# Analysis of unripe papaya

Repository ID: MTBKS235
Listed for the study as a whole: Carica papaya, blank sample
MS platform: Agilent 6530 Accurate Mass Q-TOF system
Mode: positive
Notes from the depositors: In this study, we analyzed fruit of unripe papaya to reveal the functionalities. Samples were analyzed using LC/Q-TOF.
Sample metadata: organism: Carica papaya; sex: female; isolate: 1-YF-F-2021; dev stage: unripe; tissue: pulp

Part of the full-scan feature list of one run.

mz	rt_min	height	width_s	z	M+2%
922.010	0.05	2.6e4	1	1	-
121.051	0.05	5.9e3	1	-	-
922.010	0.08	2.4e4	1	-	-
121.051	0.08	6.6e3	1	-	-
922.010	0.11	2.6e4	1	1	-
922.010	0.25	2.5e4	4	1	3
158.966	0.53	6.3e3	15	-	-
127.073	0.56	7.1e3	6	-	-
158.965	0.61	6.7e3	3	-	-
141.959	0.63	1.4e4	22	-	-
110.010	0.67	8.3e3	4	-	-
127.074	0.70	6.8e3	3	-	-
127.072	0.79	7.1e3	7	-	-
110.009	0.82	9.0e3	7	-	-
141.962	0.82	1.4e4	3	-	-
158.969	0.85	7.4e3	3	1	-
141.959	0.88	1.5e4	15	-	-
158.966	0.88	7.6e3	10	-	-
127.072	0.94	7.1e3	14	-	-
141.960	0.95	1.4e4	6	-	-
158.966	0.97	6.8e3	7	1	-
141.958	1.00	1.3e4	12	-	-
158.964	1.07	7.0e3	8	-	-
127.074	1.10	6.8e3	3	-	-
127.069	1.13	7.7e3	1	-	-
158.967	1.19	7.6e3	2	-	-
141.958	1.25	1.2e4	8	1	6
110.011	1.30	8.0e3	3	-	-
158.964	1.39	7.7e3	12	-	-
112.007	1.61	3.9e4	7	1	-
198.939	1.61	3.2e4	6	-	-
68.983	1.61	1.5e4	7	-	-
185.064	1.61	1.4e4	3	-	-
128.025	1.62	2.2e4	7	-	-
243.003	1.62	1.0e4	6	-	-
382.929	1.62	8.5e3	5	-	-
127.024	1.62	1.1e5	7	-	-
151.035	1.62	1.1e5	7	1	16
224.990	1.62	3.7e4	6	-	-
239.966	1.62	1.9e4	6	-	-
170.048	1.62	9.9e3	4	-	-
266.016	1.62	9.3e3	6	-	-
256.981	1.62	7.9e3	5	1	-
384.926	1.62	6.9e3	5	-	-
110.009	1.63	2.1e5	7	-	-
151.036	1.63	1.1e5	4	-	-
225.987	1.63	3.9e4	6	1	9
198.941	1.63	3.3e4	4	-	-
184.960	1.63	2.1e4	6	1	11
251.160	1.63	1.8e4	8	-	-
239.968	1.63	1.8e4	4	-	-
66.020	1.63	1.7e4	7	-	-
242.003	1.63	1.1e4	6	-	-
268.948	1.63	9.4e3	5	-	-
312.920	1.63	7.8e3	6	-	-
223.989	1.63	1.3e5	6	-	-
182.962	1.63	6.7e4	6	-	-
168.050	1.63	6.0e4	8	-	-
125.986	1.63	5.4e4	7	-	-
84.960	1.63	4.8e4	7	-	-
143.002	1.63	3.1e4	7	-	-
241.004	1.63	3.0e4	6	-	-
265.015	1.63	2.6e4	5	-	-
183.963	1.63	1.8e4	6	-	-
129.022	1.63	1.7e4	7	1	-
185.066	1.63	1.5e4	7	-	-
170.050	1.63	1.0e4	8	1	-
270.946	1.63	6.3e3	5	-	-
111.010	1.64	4.2e4	7	-	-
282.030	1.64	1.5e4	6	-	-
267.014	1.64	9.4e3	5	-	-
169.052	1.64	1.3e4	8	-	-
214.915	1.64	8.2e3	6	-	-
413.212	1.64	8.0e3	7	-	-
255.939	1.66	7.5e3	7	-	-
293.182	1.68	8.8e3	7	-	-
141.959	1.71	1.6e4	6	1	-
309.166	1.72	2.3e4	4	1	3
147.113	1.72	2.2e4	4	1	-
130.087	1.72	6.2e3	4	-	-
326.127	1.73	3.4e4	3	1	7
158.967	1.73	7.1e3	4	-	-
308.115	1.74	9.1e3	3	-	-
318.130	1.74	9.0e3	4	-	-
164.074	1.74	2.1e4	5	1	9
337.171	1.75	9.1e3	3	-	-
156.075	1.75	8.3e3	2	1	-
175.119	1.75	5.4e4	4	1	2
189.160	1.76	3.7e4	5	1	1
213.074	1.77	6.8e3	7	-	-
351.212	1.77	6.3e3	5	1	-
320.865	1.78	7.2e3	4	1	37
251.030	1.79	8.9e3	4	1	18
274.872	1.80	6.5e3	3	-	-
302.062	1.80	1.3e4	5	-	-
526.753	1.81	7.4e3	3	-	-
290.846	1.81	1.4e5	3	1	29
206.885	1.81	7.1e4	4	1	24
458.767	1.81	4.5e4	3	1	48
626.689	1.81	1.6e4	3	1	68
374.806	1.81	1.2e4	4	-	-
710.651	1.81	1.0e4	3	1	63
546.725	1.81	8.5e3	3	1	18
122.924	1.81	1.1e5	4	1	15
542.728	1.81	6.6e4	3	1	51
794.615	1.81	7.1e3	3	-	-
630.776	1.83	8.1e3	2	-	-
376.894	1.83	2.0e4	2	1	30
628.776	1.83	1.9e4	3	-	-
460.852	1.83	1.6e4	2	1	39
292.933	1.84	3.4e4	2	1	21
454.985	1.84	1.2e4	2	1	25
538.947	1.84	7.6e3	2	1	38
462.939	1.84	8.0e3	2	-	-
208.971	1.85	1.1e5	3	1	14
546.900	1.85	7.6e3	2	-	-
208.973	1.85	1.1e5	2	1	14
262.068	1.85	2.4e4	3	1	-
222.988	1.85	8.0e3	2	-	-
380.092	1.85	6.4e3	6	-	-
378.981	1.86	5.9e4	2	1	22
371.025	1.86	4.4e4	2	1	18
541.034	1.86	2.3e4	1	1	28
548.988	1.86	6.5e3	1	-	-
392.997	1.86	6.0e3	1	-	-
381.079	1.86	1.0e4	3	1	15
171.016	1.87	4.9e4	2	-	-
276.048	1.87	2.1e4	2	-	-
185.031	1.87	1.7e4	2	1	-
222.028	1.87	1.2e4	3	-	-
665.130	1.87	6.8e3	2	1	26
333.068	1.87	3.1e5	2	1	9
347.083	1.87	2.8e4	2	1	-
276.044	1.87	1.9e4	2	-	-
304.077	1.87	1.2e4	2	-	-
326.124	1.88	1.7e4	3	1	-
337.169	1.88	1.6e4	3	1	-
224.109	1.88	3.0e4	2	-	-
206.099	1.88	9.4e3	2	1	-
219.022	1.88	1.2e4	2	-	-
87.053	1.89	4.5e4	2	-	-
131.049	1.90	9.1e3	2	-	-
611.185	1.90	8.6e3	4	1	30
221.073	1.91	8.3e3	2	-	-
295.106	1.91	1.4e6	5	1	2
277.095	1.91	3.2e5	5	-	-
147.068	1.91	3.0e5	4	-	-
259.084	1.91	1.8e5	5	1	2
295.102	1.92	1.5e6	2	1	2
277.091	1.92	3.1e5	2	1	-
147.065	1.92	3.1e5	2	-	-
130.039	1.92	1.8e5	2	-	-
259.081	1.92	1.8e5	2	1	2
211.060	1.92	2.8e4	2	-	-
260.084	1.92	2.1e4	2	1	-
84.035	1.92	1.1e4	2	-	-
258.098	1.92	7.8e3	2	-	-
218.056	1.92	6.9e3	2	-	-
278.092	1.92	4.2e4	2	-	-
247.082	1.93	6.0e3	2	-	-
279.104	1.93	1.4e4	3	-	-
290.067	1.93	9.0e3	2	2	-
309.122	1.95	7.5e5	6	-	-
252.100	1.95	2.9e4	5	-	-
265.097	1.95	2.0e4	5	-	-
120.058	1.95	9.7e3	4	-	-
291.111	1.95	5.9e4	6	-	-
418.147	1.95	7.4e3	4	-	-
475.170	1.96	9.6e4	4	-	-
273.097	1.96	3.3e4	6	-	-
230.095	1.96	1.0e4	4	-	-
266.116	1.96	1.6e6	6	1	-
282.109	1.96	5.6e4	5	-	-
248.106	1.97	2.0e5	4	-	-
310.116	1.97	1.9e5	7	1	3
148.054	1.97	1.2e5	6	-	-
476.163	1.97	4.8e4	4	1	6
805.180	1.97	6.3e3	9	1	-
148.060	1.98	1.2e5	2	1	-
381.079	1.98	8.9e4	2	-	-
292.105	1.98	3.2e4	2	-	-
637.227	1.98	8.5e3	3	-	-
283.115	1.98	7.8e3	2	-	-
149.058	1.98	7.7e3	4	-	-
446.180	1.98	7.6e3	5	1	-
274.091	1.98	7.0e3	5	-	-
381.073	1.99	9.1e4	5	1	10
292.099	1.99	3.3e4	4	1	-
490.170	1.99	2.7e4	3	1	6
247.081	1.99	8.4e3	6	-	-
696.722	1.99	8.1e3	6	2	-
490.174	1.99	2.7e4	5	1	-
192.056	1.99	7.9e3	2	-	-
696.223	2.00	1.1e4	5	2	-
365.098	2.00	6.5e3	3	-	-
526.163	2.00	6.0e3	6	2	-
219.019	2.00	3.7e4	5	-	-
198.090	2.00	3.2e4	5	-	-
525.163	2.00	1.7e4	6	2	-
342.133	2.00	1.6e4	4	-	-
543.130	2.00	1.5e4	4	1	19
343.120	2.00	1.3e4	4	1	-
203.047	2.00	7.0e3	5	-	-
704.211	2.00	6.5e3	5	2	-
522.202	2.00	2.2e4	4	1	-
533.154	2.00	7.7e3	7	-	-
365.102	2.00	6.9e3	3	-	-
504.189	2.00	6.4e3	3	-	-
163.054	2.01	3.0e4	4	-	-
69.029	2.01	1.8e4	4	-	-
97.023	2.01	1.2e4	4	1	-
229.069	2.01	6.0e3	2	-	-
109.024	2.01	6.0e3	2	-	-
360.144	2.01	1.3e5	4	1	-
325.107	2.01	7.3e4	4	1	4
522.198	2.01	2.1e4	3	1	7
271.075	2.01	1.8e4	2	-	-
342.138	2.01	1.6e4	4	-	-
127.033	2.02	9.4e4	4	1	-
99.039	2.02	1.1e4	4	-	-
307.097	2.02	9.3e3	4	-	-
253.065	2.02	7.1e3	2	-	-
186.070	2.02	6.9e3	2	-	-
541.140	2.02	8.2e3	7	2	-
343.124	2.03	1.3e4	4	-	-
85.029	2.03	3.7e4	6	1	-
271.081	2.03	1.6e4	3	1	-
362.100	2.03	8.0e3	2	-	-
138.055	2.04	4.9e5	4	1	-
204.087	2.04	2.2e4	4	-	-
180.086	2.04	5.6e4	6	-	-
145.049	2.05	5.3e4	6	-	-
354.108	2.05	1.5e4	4	2	-
116.071	2.05	1.0e5	5	1	-
160.096	2.05	6.2e3	4	-	-
253.115	2.06	9.7e3	2	-	-
320.152	2.07	7.8e3	6	1	-
301.138	2.07	7.8e3	7	-	-
177.110	2.08	7.7e3	4	-	-
203.050	2.08	6.9e3	8	-	-
70.066	2.08	2.1e4	6	-	-
281.071	2.08	9.3e3	10	2	-
274.083	2.08	6.2e3	4	2	-
273.083	2.08	2.4e4	6	2	-
260.109	2.08	7.9e3	4	-	-
283.100	2.08	6.2e3	3	-	-
175.107	2.09	6.7e5	5	1	-
112.075	2.09	2.0e4	6	1	-
290.079	2.09	1.4e4	4	-	-
294.173	2.09	7.6e3	7	-	-
129.101	2.09	7.1e3	4	-	-
337.160	2.10	5.0e5	6	1	3
296.133	2.10	5.2e4	4	-	-
319.149	2.10	5.1e4	6	-	-
278.122	2.10	3.4e4	6	1	-
131.117	2.10	2.7e4	5	1	-
282.089	2.10	2.6e4	5	2	-
200.044	2.10	1.3e4	10	1	-
114.090	2.10	6.3e3	5	-	-
192.055	2.10	2.4e4	6	1	-
385.092	2.10	6.1e3	10	-	-
134.078	2.10	6.6e3	1	-	-
293.170	2.11	4.7e4	6	-	-
253.117	2.12	1.1e4	4	1	-
183.050	2.12	1.2e4	11	2	-
192.557	2.13	7.0e3	7	-	-
481.075	2.13	8.7e3	10	1	-
297.135	2.13	6.7e3	4	-	-
204.088	2.15	6.5e3	2	-	-
296.134	2.15	5.0e4	4	-	-
282.091	2.15	1.6e4	5	-	-
163.061	2.16	8.1e3	8	-	-
219.027	2.16	7.6e3	4	-	-
259.092	2.16	6.0e3	5	-	-
198.097	2.17	1.3e4	4	-	-
307.150	2.17	1.2e4	4	1	-
174.077	2.18	2.0e4	5	-	-
295.114	2.20	3.1e4	6	-	-
309.130	2.20	2.4e4	6	-	-
242.088	2.21	6.5e3	7	-	-
266.124	2.21	4.1e4	6	1	-
248.114	2.21	6.5e3	3	-	-
198.101	2.22	1.1e4	2	-	-
368.156	2.23	8.2e3	6	-	-
249.069	2.25	8.4e3	1	-	-
127.038	2.25	1.2e4	23	-	-
262.129	2.27	1.6e5	4	-	-
280.140	2.27	5.6e5	5	1	2
216.124	2.27	1.7e4	4	1	-
118.087	2.28	1.3e5	4	1	1
72.082	2.28	4.8e4	3	1	-
388.110	2.28	1.5e4	5	-	-
200.129	2.28	1.3e4	3	1	-
337.062	2.28	1.2e4	19	-	-
177.038	2.28	1.1e4	3	-	-
369.011	2.28	8.4e3	17	-	-
308.092	2.28	4.5e4	4	-	-
263.131	2.28	2.3e4	5	-	-
314.093	2.28	1.7e4	4	1	8
256.127	2.28	1.6e4	2	-	-
130.088	2.28	1.1e4	3	1	-
242.139	2.28	1.0e4	3	1	-
250.129	2.28	9.1e3	4	-	-
146.093	2.28	7.6e3	3	-	-
410.167	2.28	6.6e3	6	1	-
244.119	2.28	6.6e3	4	-	-
307.084	2.29	1.4e4	5	-	-
322.969	2.30	6.5e3	17	-	-
470.144	2.30	1.8e4	5	-	-
274.092	2.30	4.5e4	5	1	4
291.020	2.30	2.3e4	16	1	38
206.067	2.30	9.7e3	2	-	-
321.963	2.31	1.4e4	10	-	-
226.144	2.32	5.6e4	6	1	-
295.114	2.33	2.2e4	20	-	-
229.974	2.33	9.7e3	9	-	-
309.128	2.33	1.4e4	19	-	-
229.974	2.48	1.1e4	9	-	-
198.097	2.49	7.3e3	20	1	-
127.071	2.53	7.5e3	39	-	-
308.092	2.76	1.2e4	9	-	-
110.009	2.79	6.7e3	25	-	-
274.093	2.81	1.5e4	11	1	-
307.084	2.91	6.3e3	8	2	-
141.959	2.93	1.1e4	13	-	-
470.143	2.93	7.9e3	4	-	-
388.110	2.94	8.8e3	4	2	-
314.092	2.96	9.0e3	4	1	-
210.059	2.96	1.4e4	4	-	-
326.122	2.96	5.9e3	4	-	-
139.001	2.97	6.8e3	2	-	-
182.079	2.97	5.8e4	2	1	-
130.048	2.97	4.3e4	2	1	-
344.133	2.97	3.0e4	4	1	-
165.052	2.97	1.1e4	2	-	-
241.151	2.97	7.3e3	3	-	-
450.117	2.97	6.3e3	4	1	14
202.142	2.98	1.3e5	2	1	1
295.156	2.98	4.6e4	4	-	-
288.061	2.98	1.2e4	3	-	-
277.145	2.98	1.1e4	4	1	-
136.074	2.98	8.7e3	3	-	-
294.153	2.99	3.6e5	3	-	-
276.142	2.99	8.6e4	4	1	-
296.157	2.99	7.9e3	4	-	-
132.101	3.01	1.5e5	5	1	-
86.097	3.01	3.7e4	4	1	-
228.159	3.13	9.1e4	5	1	-
86.098	3.25	2.8e4	5	-	-
132.103	3.25	1.3e5	5	1	-
228.159	3.35	2.6e4	6	1	-
141.958	3.52	1.1e4	39	-	-
158.965	3.58	6.9e3	37	-	-
158.965	3.86	7.2e3	54	-	-
141.958	4.18	1.1e4	50	-	-
141.957	4.46	1.1e4	3	-	-
127.072	4.54	6.9e3	112	-	-
328.139	4.76	1.0e4	34	-	-
158.965	4.94	7.3e3	50	-	-
110.009	4.96	9.9e3	143	-	-
141.958	5.21	1.2e4	52	1	-
158.962	5.35	6.9e3	3	-	-
141.954	5.37	1.0e4	2	-	-
127.073	5.39	6.3e3	2	-	-
158.965	5.49	7.2e3	11	-	-
120.081	5.49	1.4e4	10	-	-
166.086	5.50	4.2e4	10	-	-
127.072	5.56	8.0e3	11	-	-
141.959	5.60	1.1e4	11	-	-
158.964	6.02	7.3e3	33	-	-
141.958	6.09	1.1e4	34	1	-
158.965	6.36	7.1e3	17	-	-
141.958	6.45	1.1e4	46	1	-
127.024	6.50	6.3e3	84	-	-
158.965	6.73	7.1e3	51	-	-
151.035	7.04	5.9e3	100	-	-
158.963	7.41	7.1e3	8	1	-
158.964	7.65	7.1e3	28	-	-
110.009	7.73	1.1e4	258	-	-
158.965	7.96	7.5e3	4	-	-
158.964	8.08	7.2e3	10	1	-
158.964	8.51	7.6e3	60	-	-
141.958	8.57	1.2e4	100	-	-
127.024	8.60	6.4e3	58	-	-
127.072	8.67	7.6e3	278	-	-
158.963	9.10	6.2e3	1	-	-
141.958	9.16	1.2e4	65	-	-
168.048	9.38	1.3e4	23	-	-
158.964	9.38	6.9e3	31	-	-
922.010	9.50	1.7e4	1	1	4
922.010	9.52	3.0e4	1	1	-
922.010	9.55	2.6e4	3	1	-
922.010	9.60	3.4e4	2	1	-
922.010	9.69	4.8e4	3	1	-
121.051	9.69	6.6e3	3	-	-
151.035	9.71	6.3e3	121	-	-
158.963	9.74	7.3e3	12	1	-
141.958	9.82	1.2e4	11	-	-
127.024	9.83	6.5e3	55	-	-
127.023	9.91	6.4e3	29	-	-
